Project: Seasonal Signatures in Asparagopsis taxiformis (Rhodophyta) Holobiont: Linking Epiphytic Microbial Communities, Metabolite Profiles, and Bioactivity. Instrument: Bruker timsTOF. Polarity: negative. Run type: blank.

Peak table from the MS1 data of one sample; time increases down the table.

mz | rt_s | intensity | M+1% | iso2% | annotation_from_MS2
118.952 | 470 | 3.2e3 | - | - |
239.202 | 472 | 7.7e3 | - | - |
233.155 | 472 | 4.2e3 | - | - |
313.275 | 472 | 2.8e3 | - | - |
429.214 | 473 | 2.2e3 | - | - |
248.895 | 473 | 1.7e3 | - | - |
255.233 | 474 | 5.0e4 | 19 | - |
286.891 | 476 | 4.1e3 | - | - |
354.860 | 476 | 2.0e3 | - | - |
227.202 | 479 | 9.1e4 | 17 | - |
367.164 | 485 | 1.7e3 | - | - |
246.899 | 486 | 4.4e3 | - | - |
250.146 | 486 | 2.9e3 | - | - |
180.926 | 488 | 2.9e3 | - | - |
535.212 | 492 | 2.8e3 | - | - |
156.955 | 495 | 1.9e3 | - | - |
575.205 | 495 | 1.8e3 | - | - |
205.160 | 497 | 1.8e5 | 16 | - |
447.257 | 498 | 1.7e3 | - | - |
253.218 | 499 | 1.3e5 | 18 | - |
281.249 | 499 | 1.2e4 | 24 | - |
443.142 | 503 | 2.7e3 | - | - |
345.283 | 505 | 1.9e3 | - | - |
261.060 | 505 | 1.6e3 | - | - |
134.973 | 506 | 3.1e3 | - | - |
241.218 | 508 | 1.1e5 | 18 | - |
430.249 | 508 | 2.4e3 | - | - |
469.239 | 509 | 4.1e3 | - | - |
403.289 | 510 | 1.6e3 | - | - |
353.306 | 511 | 3.3e4 | 26 | - |
343.268 | 511 | 3.0e3 | - | - |
327.180 | 511 | 2.1e3 | - | - |
433.333 | 516 | 2.9e3 | - | - |
270.252 | 516 | 2.3e3 | - | - |
691.287 | 517 | 2.2e3 | - | - |
429.247 | 518 | 7.4e3 | - | - |
489.269 | 518 | 3.2e3 | - | - |
341.306 | 518 | 2.3e3 | - | - |
527.202 | 518 | 2.3e3 | - | - |
279.233 | 521 | 2.4e4 | 18 | - |
511.251 | 521 | 1.7e3 | - | - |
690.284 | 522 | 6.6e3 | - | - |
484.306 | 524 | 1.0e4 | - | - |
487.205 | 524 | 2.5e3 | - | - |
369.281 | 524 | 2.1e3 | - | - |
466.226 | 524 | 2.0e3 | - | - |
351.291 | 525 | 2.0e4 | 24 | - |
365.219 | 525 | 2.1e3 | - | - |
267.233 | 527 | 3.0e4 | 19 | - |
341.270 | 529 | 4.5e3 | - | - |
534.303 | 530 | 6.9e3 | - | - |
672.293 | 530 | 2.9e3 | - | - |
523.217 | 530 | 2.4e3 | - | - |
465.224 | 533 | 6.4e3 | - | - |
284.260 | 534 | 2.5e3 | - | - |
468.233 | 534 | 2.3e3 | - | - |
521.220 | 536 | 3.4e3 | 41 | - |
471.224 | 536 | 2.1e3 | - | - |
255.233 | 538 | 1.4e6 | 17 | 2 |
585.528 | 538 | 2.0e4 | 39 | - |
323.221 | 538 | 4.9e3 | - | - |
313.192 | 538 | 4.8e3 | - | - |
295.226 | 538 | 4.6e3 | - | - |
355.322 | 538 | 4.6e3 | - | - |
337.236 | 538 | 4.2e3 | - | - |
729.625 | 538 | 3.4e3 | - | - |
561.439 | 538 | 3.3e3 | - | - |
411.258 | 538 | 3.0e3 | - | - |
663.505 | 538 | 2.9e3 | - | - |
373.203 | 538 | 2.6e3 | - | - |
476.276 | 538 | 2.2e3 | - | - |
496.282 | 538 | 2.0e3 | - | - |
425.186 | 539 | 1.7e3 | - | - |
640.302 | 539 | 1.7e3 | - | - |
467.230 | 541 | 6.8e3 | - | - |
154.947 | 541 | 3.2e3 | - | - |
116.973 | 544 | 3.5e3 | - | - |
281.249 | 548 | 2.4e5 | 20 | - |
611.544 | 548 | 4.0e3 | 50 | - |
152.884 | 550 | 2.1e3 | - | - |
295.264 | 552 | 1.4e4 | 23 | - |
446.242 | 554 | 1.3e4 | - | - |
236.916 | 554 | 1.0e4 | - | - |
525.211 | 554 | 2.9e3 | - | - |
150.887 | 554 | 2.3e3 | - | - |
590.492 | 555 | 1.8e3 | - | - |
269.249 | 557 | 1.7e5 | 19 | 2 |
443.242 | 557 | 9.5e4 | - | - |
599.543 | 559 | 4.2e3 | 50 | - |
369.338 | 559 | 1.8e3 | - | - |
447.237 | 561 | 5.9e3 | - | - |
469.287 | 561 | 5.0e3 | 26 | - |
237.916 | 561 | 1.9e3 | - | - |
445.239 | 563 | 4.2e4 | - | - |
467.287 | 563 | 3.7e4 | - | - |
444.244 | 563 | 2.9e4 | - | - |
409.265 | 563 | 1.5e4 | 24 | - |
345.283 | 563 | 1.9e3 | - | - |
127.001 | 566 | 2.5e3 | - | - |
701.540 | 566 | 1.9e3 | - | - |
407.265 | 568 | 1.4e5 | 28 | - |
471.273 | 568 | 1.6e3 | - | - |
453.271 | 570 | 3.0e4 | 33 | 13 |
658.277 | 570 | 1.4e4 | 29 | - |
468.289 | 570 | 1.2e4 | - | - |
672.293 | 570 | 9.2e3 | - | - |
239.060 | 570 | 4.2e3 | - | - |
448.239 | 570 | 2.2e3 | - | - |
297.280 | 572 | 3.8e3 | - | - |
720.295 | 574 | 2.3e3 | - | - |
242.177 | 574 | 2.3e3 | - | - |
328.286 | 574 | 2.1e3 | - | - |
381.374 | 578 | 8.7e3 | 30 | - |
435.297 | 578 | 2.0e3 | - | - |
439.416 | 579 | 6.3e3 | 32 | - |
442.265 | 579 | 2.5e3 | - | - |
295.265 | 581 | 1.2e5 | 21 | - |
339.327 | 581 | 1.0e4 | 28 | - |
625.560 | 581 | 2.8e3 | - | - |
676.279 | 583 | 1.0e4 | 30 | 39 |
806.444 | 583 | 3.5e3 | 42 | - |
437.400 | 583 | 1.9e3 | - | - |
686.309 | 585 | 1.5e5 | 30 | 6 |
700.324 | 585 | 8.5e4 | 31 | 6 |
516.288 | 585 | 1.4e4 | 32 | - |
640.303 | 585 | 1.1e4 | 34 | - |
782.399 | 585 | 7.1e3 | 54 | 46 |
476.276 | 585 | 6.0e3 | 37 | - |
496.282 | 585 | 5.7e3 | 35 | - |
556.302 | 585 | 4.8e3 | 26 | - |
680.318 | 585 | 4.2e3 | 41 | - |
391.021 | 585 | 3.9e3 | - | - |
666.304 | 585 | 2.6e3 | - | - |
563.249 | 585 | 2.6e3 | - | - |
305.004 | 585 | 2.4e3 | - | - |
345.016 | 585 | 2.4e3 | - | - |
536.295 | 585 | 2.0e3 | - | - |
746.423 | 587 | 5.8e3 | 45 | - |
405.037 | 587 | 4.6e3 | - | - |
332.296 | 587 | 4.0e3 | - | - |
792.428 | 587 | 2.7e3 | - | - |
457.259 | 587 | 1.6e3 | - | - |
658.278 | 589 | 3.1e4 | 26 | - |
672.293 | 589 | 1.9e4 | 29 | - |
488.258 | 589 | 4.2e3 | - | - |
612.272 | 589 | 3.3e3 | - | - |
220.147 | 589 | 2.5e3 | - | - |
648.248 | 589 | 1.8e3 | - | - |
138.940 | 591 | 3.5e3 | - | - |
828.621 | 593 | 3.4e3 | 55 | - |
140.938 | 593 | 3.0e3 | - | - |
768.599 | 593 | 2.6e3 | 55 | - |
124.924 | 593 | 2.3e3 | - | - |
814.605 | 593 | 2.0e3 | - | - |
421.281 | 593 | 1.8e3 | - | - |
283.265 | 595 | 5.9e5 | 20 | 2 |
613.560 | 595 | 1.7e4 | 51 | - |
804.576 | 595 | 4.2e3 | 57 | 51 |
441.263 | 600 | 7.3e3 | - | - |
479.374 | 600 | 2.4e3 | - | - |
580.495 | 600 | 2.2e3 | - | - |
570.466 | 600 | 2.0e3 | - | - |
594.511 | 600 | 1.9e3 | - | - |
112.986 | 602 | 2.3e4 | - | - |
309.280 | 602 | 2.1e3 | - | - |
720.320 | 602 | 1.6e3 | - | - |
367.358 | 604 | 9.1e4 | 28 | 4 |
963.625 | 606 | 4.5e3 | 60 | - |
555.267 | 606 | 2.6e3 | - | - |
697.654 | 606 | 2.2e3 | 64 | - |
451.293 | 608 | 1.3e4 | - | - |
977.642 | 608 | 8.6e3 | 60 | 21 |
953.597 | 608 | 6.2e3 | 56 | 53 |
313.079 | 608 | 6.0e3 | - | - |
705.579 | 608 | 3.3e3 | - | - |
165.041 | 608 | 2.9e3 | - | - |
481.302 | 608 | 2.7e3 | - | - |
239.061 | 608 | 2.6e3 | - | - |
917.620 | 608 | 2.4e3 | 62 | - |
653.537 | 608 | 2.1e3 | - | - |
720.295 | 610 | 5.7e3 | - | - |
328.286 | 610 | 4.1e3 | - | - |
623.490 | 610 | 3.3e3 | 43 | - |
734.309 | 610 | 2.2e3 | - | - |
395.390 | 613 | 2.0e4 | 30 | - |
405.286 | 613 | 9.4e3 | 34 | - |
626.271 | 613 | 3.8e3 | - | - |
456.274 | 613 | 3.7e3 | - | - |
452.295 | 615 | 4.5e3 | - | - |
465.308 | 615 | 4.2e3 | - | - |
375.294 | 617 | 1.0e5 | 27 | 7 |
365.265 | 617 | 6.0e3 | - | - |
832.324 | 617 | 5.4e3 | 40 | - |
351.203 | 617 | 4.6e3 | 27 | - |
517.283 | 617 | 2.1e3 | - | - |
686.308 | 619 | 8.1e4 | 32 | - |
700.324 | 619 | 4.5e4 | 31 | - |
804.576 | 619 | 9.7e3 | 63 | 47 |
182.989 | 619 | 5.1e3 | - | - |
818.308 | 619 | 3.9e3 | 38 | - |
405.037 | 619 | 2.5e3 | - | - |
389.309 | 621 | 2.4e5 | 29 | 7 |
828.620 | 621 | 8.9e3 | 51 | 19 |
768.600 | 621 | 7.4e3 | 47 | - |
814.605 | 621 | 6.4e3 | 48 | - |
367.263 | 621 | 2.4e3 | - | - |
677.281 | 621 | 2.4e3 | - | - |
496.283 | 621 | 2.1e3 | - | - |
411.170 | 621 | 1.9e3 | - | - |
216.833 | 623 | 2.6e3 | - | - |
391.021 | 623 | 2.4e3 | - | - |
520.393 | 625 | 1.2e5 | - | - |
450.296 | 627 | 2.3e4 | - | - |
915.599 | 627 | 5.7e3 | 67 | - |
655.424 | 627 | 2.3e3 | - | - |
366.268 | 627 | 1.6e3 | - | - |
571.327 | 629 | 2.2e3 | - | - |
131.945 | 629 | 1.7e3 | - | - |
519.391 | 630 | 3.1e5 | - | - |
668.319 | 630 | 9.6e3 | 33 | - |
823.557 | 630 | 7.9e3 | 60 | 20 |
813.528 | 630 | 7.8e3 | 44 | 41 |
682.334 | 630 | 6.1e3 | 36 | - |
747.533 | 630 | 2.1e3 | - | - |
835.558 | 630 | 2.0e3 | - | - |
329.289 | 632 | 1.2e5 | 25 | 7 |
449.295 | 632 | 6.0e4 | - | - |
521.392 | 632 | 4.1e4 | 26 | - |
837.573 | 632 | 1.3e4 | 56 | 21 |
663.488 | 632 | 8.2e3 | 58 | 30 |
761.546 | 632 | 3.0e3 | - | - |
1003.656 | 632 | 2.0e3 | - | - |
736.289 | 634 | 3.0e3 | - | - |
344.281 | 634 | 2.9e3 | - | - |
734.309 | 638 | 3.5e3 | - | - |
328.286 | 638 | 3.4e3 | - | - |
282.281 | 638 | 3.1e3 | - | - |
710.265 | 638 | 1.7e3 | - | - |
751.538 | 638 | 1.6e3 | - | - |
326.271 | 640 | 9.9e3 | 29 | - |
548.425 | 640 | 4.1e3 | - | - |
345.283 | 640 | 2.1e3 | - | - |
569.283 | 640 | 1.8e3 | - | - |
419.152 | 642 | 4.3e3 | 33 | - |
706.586 | 642 | 3.4e3 | - | - |
605.446 | 642 | 2.7e3 | - | - |
773.634 | 642 | 2.7e3 | - | - |
357.247 | 642 | 1.6e3 | - | - |
417.341 | 644 | 9.4e3 | 30 | - |
409.311 | 644 | 5.1e3 | - | - |
501.417 | 644 | 4.1e3 | - | - |
732.296 | 644 | 4.1e3 | - | - |
569.329 | 644 | 4.0e3 | - | - |
299.045 | 644 | 3.8e3 | - | - |
537.396 | 644 | 3.3e3 | - | - |
357.320 | 644 | 3.1e3 | - | - |
746.347 | 644 | 2.8e3 | - | - |
365.219 | 644 | 2.8e3 | - | - |
121.030 | 644 | 2.0e3 | - | - |
562.441 | 644 | 1.9e3 | - | - |
129.056 | 644 | 1.8e3 | - | - |
221.155 | 644 | 1.7e3 | - | - |
618.485 | 646 | 6.4e4 | 44 | - |
654.303 | 646 | 5.7e4 | 31 | 6 |
162.983 | 646 | 1.7e4 | - | - |
409.012 | 646 | 1.0e4 | - | - |
729.626 | 646 | 8.8e3 | 58 | 25 |
509.262 | 646 | 6.2e3 | - | - |
534.303 | 646 | 5.8e3 | - | - |
539.327 | 646 | 3.7e3 | 44 | - |
717.574 | 646 | 2.8e3 | - | - |
659.293 | 646 | 2.4e3 | - | - |
755.528 | 646 | 2.4e3 | - | - |
765.556 | 646 | 2.3e3 | - | - |
691.287 | 646 | 2.2e3 | - | - |
425.186 | 646 | 2.2e3 | - | - |
647.306 | 646 | 2.1e3 | - | - |
719.489 | 646 | 2.1e3 | - | - |
763.576 | 646 | 2.0e3 | - | - |
669.604 | 646 | 1.9e3 | 66 | - |
487.365 | 646 | 1.8e3 | - | - |
1173.760 | 646 | 1.8e3 | 92 | - |
732.331 | 646 | 1.6e3 | - | - |
718.315 | 647 | 9.7e5 | 31 | 6 |
701.594 | 647 | 6.5e5 | 53 | 20 |
704.299 | 647 | 4.4e5 | 33 | 6 |
473.385 | 647 | 3.7e5 | 36 | 11 |
533.407 | 647 | 2.7e5 | 40 | 14 |
312.291 | 647 | 2.1e5 | 22 | 2 |
509.362 | 647 | 1.4e5 | 38 | 44 |
641.573 | 647 | 1.3e5 | 53 | 18 |
694.271 | 647 | 8.7e4 | 29 | 35 |
423.028 | 647 | 4.8e4 | 13 | - |
1175.777 | 647 | 3.6e4 | 79 | 33 |
785.670 | 647 | 3.2e4 | 68 | 30 |
593.374 | 647 | 3.0e4 | 47 | 23 |
587.340 | 647 | 2.7e4 | 42 | 51 |
653.459 | 647 | 2.1e4 | - | - |
655.458 | 647 | 1.1e4 | 50 | 18 |
598.275 | 647 | 1.1e4 | 33 | - |
705.592 | 647 | 1.0e4 | - | - |
611.330 | 647 | 9.1e3 | 55 | 27 |
549.383 | 647 | 6.5e3 | - | - |
597.369 | 647 | 4.9e3 | 48 | - |
737.470 | 647 | 4.9e3 | 53 | 31 |
172.958 | 647 | 4.7e3 | - | - |
578.269 | 647 | 4.6e3 | - | - |
719.550 | 647 | 4.3e3 | 51 | 43 |
845.637 | 647 | 3.7e3 | 63 | 40 |
154.947 | 647 | 3.5e3 | - | - |
638.287 | 647 | 3.5e3 | - | - |
721.499 | 647 | 2.9e3 | 54 | 101 |
585.360 | 647 | 2.7e3 | 54 | - |
621.482 | 647 | 2.6e3 | - | - |
145.033 | 647 | 2.0e3 | - | - |
531.373 | 647 | 2.0e3 | - | - |
174.077 | 647 | 2.0e3 | - | - |
731.437 | 647 | 1.9e3 | - | - |
719.681 | 647 | 1.9e3 | - | - |
406.288 | 647 | 1.8e3 | - | - |
625.400 | 647 | 1.6e3 | - | - |
533.352 | 649 | 6.3e4 | 42 | 18 |
551.363 | 649 | 2.2e4 | 45 | 25 |
221.067 | 649 | 5.4e3 | - | - |
821.646 | 649 | 5.0e3 | - | - |
561.438 | 649 | 4.2e3 | - | - |
479.305 | 649 | 3.8e3 | - | - |
1211.753 | 649 | 3.6e3 | 77 | 57 |
611.384 | 649 | 2.9e3 | - | - |
515.282 | 649 | 2.8e3 | - | - |
443.142 | 649 | 2.8e3 | - | - |
718.575 | 649 | 2.6e3 | - | - |
480.308 | 649 | 2.1e3 | - | - |
949.430 | 649 | 1.9e3 | - | - |
320.998 | 649 | 1.8e3 | - | - |
935.415 | 649 | 1.7e3 | - | - |
925.386 | 649 | 1.7e3 | - | - |
702.289 | 649 | 1.6e3 | 90 | - |
239.078 | 651 | 4.4e4 | - | - |
727.537 | 651 | 5.6e3 | 50 | - |
863.589 | 651 | 3.5e3 | 53 | - |
717.610 | 651 | 3.3e3 | 74 | - |
383.175 | 651 | 2.6e3 | - | - |
253.093 | 651 | 2.3e3 | - | - |
849.573 | 651 | 2.3e3 | - | - |
421.149 | 651 | 2.2e3 | - | - |
332.288 | 651 | 2.1e3 | - | - |
755.426 | 651 | 1.9e3 | - | - |
719.753 | 651 | 1.7e3 | - | - |
617.482 | 653 | 1.2e5 | - | - |
787.558 | 653 | 6.8e4 | 45 | 14 |
773.542 | 653 | 4.1e4 | 47 | 13 |
763.514 | 653 | 2.2e4 | 44 | 41 |
365.164 | 653 | 1.7e4 | 32 | 17 |
547.422 | 653 | 9.2e3 | - | - |
1119.714 | 653 | 4.1e3 | 72 | - |
761.575 | 653 | 3.8e3 | 58 | - |
550.386 | 653 | 2.8e3 | - | - |
523.393 | 653 | 2.4e3 | - | - |
511.260 | 653 | 2.0e3 | - | - |
779.574 | 653 | 2.0e3 | 63 | - |
749.543 | 653 | 1.9e3 | - | - |
502.420 | 653 | 1.9e3 | - | - |
570.331 | 653 | 1.8e3 | - | - |
484.306 | 655 | 3.4e4 | 27 | - |
677.449 | 655 | 1.0e4 | 59 | 35 |
578.516 | 655 | 5.7e3 | 44 | - |
581.358 | 655 | 5.3e3 | 31 | - |
845.473 | 655 | 4.5e3 | 55 | - |
510.263 | 655 | 3.2e3 | - | - |
359.015 | 655 | 3.2e3 | - | - |
624.522 | 655 | 3.1e3 | 42 | - |
363.185 | 655 | 2.9e3 | - | - |
532.472 | 655 | 1.8e3 | - | - |
410.266 | 655 | 1.8e3 | - | - |
690.581 | 657 | 3.4e4 | - | - |
240.079 | 657 | 7.1e3 | - | - |
114.949 | 657 | 3.3e3 | - | - |
614.493 | 657 | 3.1e3 | 56 | 44 |
165.041 | 657 | 3.1e3 | - | - |
638.538 | 657 | 2.6e3 | - | - |
199.171 | 657 | 2.3e3 | - | - |
172.843 | 657 | 2.0e3 | - | - |
736.529 | 657 | 1.8e3 | - | - |
839.542 | 657 | 1.7e3 | - | - |
433.264 | 657 | 1.7e3 | - | - |
757.525 | 657 | 1.6e3 | - | - |
688.581 | 658 | 3.0e5 | - | - |
529.463 | 658 | 1.2e5 | 38 | 8 | C35H61O3-
715.609 | 658 | 1.3e4 | - | - |
662.328 | 658 | 1.0e4 | 30 | - |
648.312 | 658 | 8.0e3 | 38 | - |
668.319 | 658 | 7.0e3 | - | - |
241.075 | 658 | 6.5e3 | - | - |
682.335 | 658 | 4.7e3 | - | - |
525.311 | 658 | 3.0e3 | - | - |
821.543 | 658 | 2.4e3 | 68 | - |
311.118 | 658 | 2.3e3 | - | - |
288.779 | 658 | 2.3e3 | - | - |
237.099 | 658 | 2.2e3 | - | - |
